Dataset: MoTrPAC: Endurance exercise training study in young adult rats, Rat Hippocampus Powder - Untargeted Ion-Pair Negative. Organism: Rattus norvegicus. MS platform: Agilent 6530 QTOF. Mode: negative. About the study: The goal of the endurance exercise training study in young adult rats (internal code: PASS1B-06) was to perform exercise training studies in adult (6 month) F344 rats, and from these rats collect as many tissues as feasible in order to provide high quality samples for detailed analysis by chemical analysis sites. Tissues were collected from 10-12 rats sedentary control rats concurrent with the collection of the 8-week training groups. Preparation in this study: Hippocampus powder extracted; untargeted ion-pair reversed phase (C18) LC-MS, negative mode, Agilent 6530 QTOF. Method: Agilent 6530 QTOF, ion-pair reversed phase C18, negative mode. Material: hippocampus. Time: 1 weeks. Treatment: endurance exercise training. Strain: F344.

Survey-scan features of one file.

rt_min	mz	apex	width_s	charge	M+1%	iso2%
6.28	1138.959	1.2e3	12	-	-	-
6.32	915.006	1.3e3	12	1	46	-
6.32	1034.968	1.1e3	14	-	-	-
6.33	358.948	1.7e3	8	-	-	-
6.33	1012.982	1.7e3	12	-	-	-
6.35	803.070	1.1e3	11	-	-	-
6.37	243.968	2.8e3	11	-	-	-
6.37	660.993	1.4e3	7	-	-	-
6.37	378.981	1.2e3	18	-	-	-
6.38	477.032	1.3e3	9	-	-	-
6.52	328.937	1.3e3	11	-	-	-
6.52	307.035	1.2e3	8	-	-	-
6.53	89.025	5.1e3	15	-	-	-
6.53	419.048	2.6e3	10	1	16	-
6.53	406.318	2.3e3	8	-	-	-
6.53	531.063	1.6e3	5	-	-	-
6.55	453.038	1.2e3	4	-	-	-
6.57	489.042	4.2e3	9	-	-	-
6.57	549.063	3.9e3	7	1	29	-
6.57	371.036	2.8e3	8	-	-	-
6.57	771.053	1.5e3	11	-	-	-
6.57	511.026	1.2e3	13	-	-	-
6.57	459.031	1.2e3	15	-	-	-
6.58	579.073	3.3e3	8	-	-	-
6.58	541.035	2.6e3	9	-	-	-
6.58	525.072	2.5e3	8	-	-	-
6.58	483.048	2.3e3	9	-	-	-
6.58	801.064	2.1e3	8	-	-	-
6.58	571.044	1.5e3	8	-	-	-
6.58	229.012	1.5e3	11	-	-	-
6.58	823.044	1.3e3	8	1	33	-
6.58	921.023	1.1e3	11	-	-	-
6.60	543.096	1.6e3	7	-	-	-
6.60	265.042	1.3e3	8	-	-	-
6.60	201.038	1.2e3	7	-	-	-
6.60	758.971	1.1e3	7	-	-	-
6.60	807.083	1.1e3	7	-	-	-
6.62	358.948	2.7e3	7	-	-	-
6.62	660.993	1.6e3	7	-	-	-
6.62	1037.931	1.5e3	8	-	-	-
6.62	319.044	1.1e3	11	-	-	-
6.62	191.019	1.1e3	4	-	-	-
6.63	520.057	1.8e3	7	1	45	-
6.63	203.082	1.5e3	5	-	-	-
6.63	485.093	1.4e3	5	-	-	-
6.63	547.054	1.3e3	7	-	-	-
6.63	130.945	1.2e3	7	-	-	-
6.63	780.949	1.2e3	5	-	-	-
6.65	116.929	1.4e3	6	-	-	-
6.65	346.296	1.1e3	15	-	-	-
6.67	982.020	1.6e3	29	-	-	-
6.67	958.968	1.2e3	12	-	-	-
6.68	713.048	2.8e3	5	-	-	-
6.68	907.042	2.0e3	7	-	-	-
6.68	1132.975	1.5e3	8	-	-	-
6.68	461.046	1.3e3	10	-	-	-
6.70	647.014	2.3e3	8	-	-	-
6.70	550.995	2.2e3	5	-	-	-
6.70	841.009	2.0e3	8	-	-	-
6.70	401.025	1.7e3	6	-	-	-
6.70	938.986	1.7e3	8	1	55	-
6.70	885.061	1.4e3	5	-	-	-
6.70	770.918	1.3e3	7	-	-	-
6.70	1101.036	1.1e3	4	-	-	-
6.72	819.026	4.8e3	8	1	23	15
6.72	1013.022	3.4e3	8	-	-	-
6.72	453.018	3.3e3	7	-	-	-
6.72	917.003	2.6e3	8	1	28	-
6.72	574.967	1.8e3	7	-	-	-
6.72	744.985	1.8e3	9	-	-	-
6.72	1079.054	1.6e3	6	-	-	-
6.72	641.001	1.5e3	8	-	-	-
6.72	776.934	1.3e3	8	-	-	-
6.72	380.982	1.1e3	6	-	-	-
6.73	991.040	5.1e3	6	1	24	12
6.73	1091.003	5.0e3	6	1	75	33
6.73	797.045	4.8e3	6	1	28	-
6.73	462.979	4.6e3	10	-	-	-
6.73	724.996	4.1e3	7	1	19	-
6.73	656.975	4.0e3	8	1	19	24
6.73	1016.968	3.6e3	7	1	38	-
6.73	897.008	3.6e3	6	-	-	-
6.73	1185.034	2.7e3	6	-	-	-
6.73	1179.017	2.6e3	6	-	-	-
6.73	1038.943	2.2e3	5	-	-	-
6.73	1051.947	2.2e3	15	-	-	-
6.73	484.960	2.0e3	9	-	-	-
6.73	1194.997	2.0e3	6	-	-	-
6.73	1110.997	2.0e3	8	-	-	-
6.73	1069.020	1.8e3	9	-	-	-
6.73	948.946	1.7e3	7	-	-	-
6.73	666.056	1.7e3	6	-	-	-
6.73	1075.036	1.7e3	7	-	-	-
6.73	985.023	1.7e3	7	-	-	-
6.73	1188.983	1.5e3	5	-	-	-
6.73	1126.966	1.3e3	8	-	-	-
6.73	570.955	1.3e3	6	-	-	-
6.73	723.008	1.3e3	6	-	-	-
6.73	936.967	1.2e3	8	-	-	-
6.73	595.022	1.2e3	8	-	-	-
6.73	813.012	1.1e3	6	-	-	-
6.75	1097.019	5.0e3	8	1	33	-
6.75	472.063	4.4e3	7	-	-	-
6.75	918.992	4.2e3	8	-	-	-
6.75	1022.984	4.2e3	8	1	21	29
6.75	1112.987	3.1e3	7	1	33	-
6.75	746.980	2.9e3	8	-	-	-
6.75	440.991	2.8e3	8	-	-	-
6.75	844.956	2.3e3	8	-	-	-
6.75	822.972	2.2e3	6	-	-	-
6.75	341.006	2.1e3	7	-	-	-
6.75	1007.006	2.0e3	8	-	-	-
6.75	1044.966	1.9e3	8	-	-	-
6.75	491.056	1.7e3	6	-	-	-
6.75	300.049	1.7e3	20	-	-	-
6.75	650.959	1.7e3	9	-	-	-
6.75	398.942	1.5e3	7	-	-	-
6.75	1001.001	1.4e3	6	-	-	-
6.75	1108.984	1.3e3	8	-	-	-
6.75	1120.964	1.3e3	7	-	-	-
6.75	711.036	1.2e3	4	-	-	-
6.75	1095.018	1.2e3	6	-	-	-
6.77	634.992	4.8e3	8	-	-	-
6.77	925.007	4.4e3	8	-	-	-
6.77	78.960	4.1e3	9	-	-	-
6.77	752.994	3.1e3	8	-	-	-
6.77	1038.950	3.0e3	6	1	27	-
6.77	386.985	2.6e3	8	-	-	-
6.77	940.975	2.6e3	8	1	28	-
6.77	1119.000	2.3e3	8	-	-	-
6.77	1134.968	1.9e3	5	-	-	-
6.77	872.950	1.3e3	8	-	-	-
6.77	1130.961	1.3e3	6	-	-	-
6.77	754.953	1.3e3	9	-	-	-
6.77	592.935	1.3e3	6	-	-	-
6.77	932.970	1.3e3	7	-	-	-
6.77	678.958	1.2e3	8	-	-	-
6.77	570.281	1.2e3	7	-	-	-
6.78	850.969	4.2e3	8	-	-	-
6.78	552.984	4.0e3	8	-	-	-
6.78	946.989	2.1e3	6	-	-	-
6.78	477.016	1.9e3	10	-	-	-
6.78	1136.929	1.6e3	7	-	-	-
6.78	866.936	1.5e3	7	-	-	-
6.78	580.982	1.4e3	7	-	-	-
6.78	942.935	1.2e3	7	-	-	-
6.78	1142.943	1.1e3	7	-	-	-
6.80	389.097	4.2e3	4	-	-	-
6.80	485.013	1.4e3	7	-	-	-
6.80	350.978	1.3e3	9	-	-	-
6.80	535.001	1.2e3	5	-	-	-
6.82	516.040	5.3e3	5	-	-	-
6.82	688.052	3.6e3	6	-	-	-
6.82	760.101	3.0e3	4	-	-	-
6.82	710.034	2.8e3	8	-	-	-
6.82	1032.074	1.5e3	7	-	-	-
6.83	522.053	5.1e3	4	-	-	-
6.83	995.135	4.5e3	3	1	48	-
6.83	1174.169	3.9e3	4	-	-	-
6.83	1158.202	3.7e3	4	-	-	-
6.83	841.093	3.6e3	6	1	42	57
6.83	1170.157	3.6e3	4	1	45	-
6.83	1099.124	3.4e3	4	-	-	-
6.83	325.991	2.5e3	11	-	-	-
6.83	588.087	2.1e3	5	-	-	-
6.83	863.074	1.9e3	4	-	-	-
6.83	1154.190	1.7e3	5	-	-	-
6.83	1192.145	1.5e3	4	-	-	-
6.83	679.106	1.4e3	13	-	-	-
6.83	1020.124	1.3e3	12	-	-	-
6.85	406.002	5.2e3	12	1	34	-
6.85	905.131	4.2e3	5	-	-	-
6.85	670.079	4.1e3	15	-	-	-
6.85	749.086	3.6e3	5	-	-	-
6.85	1130.206	3.3e3	5	-	-	-
6.85	986.188	3.1e3	12	1	34	-
6.85	895.173	2.5e3	6	-	-	-
6.85	580.121	2.2e3	8	-	-	-
6.85	639.144	2.1e3	11	-	-	-
6.85	961.193	2.0e3	8	1	76	-
6.85	1092.758	1.8e3	7	-	-	-
6.85	691.061	1.7e3	13	-	-	-
6.85	1181.776	1.6e3	5	2	144	-
6.85	1066.730	1.5e3	4	-	-	-
6.85	1189.255	1.5e3	4	-	-	-
6.85	1145.256	1.3e3	7	-	-	-
6.85	1116.229	1.3e3	10	-	-	-
6.85	405.053	1.3e3	11	-	-	-
6.85	410.061	1.2e3	6	-	-	-
6.85	1153.744	1.2e3	8	-	-	-
6.87	1170.783	4.5e3	6	2	99	-
6.87	1133.764	2.9e3	8	2	88	-
6.87	288.066	2.7e3	9	-	-	-
6.87	667.081	1.7e3	10	-	-	-
6.87	1103.746	1.6e3	8	-	-	-
6.87	739.041	1.6e3	8	-	-	-
6.87	741.042	1.6e3	9	-	-	-
6.87	1095.761	1.5e3	7	1	94	-
6.87	210.088	1.4e3	8	-	-	-
6.87	738.039	1.4e3	8	-	-	-
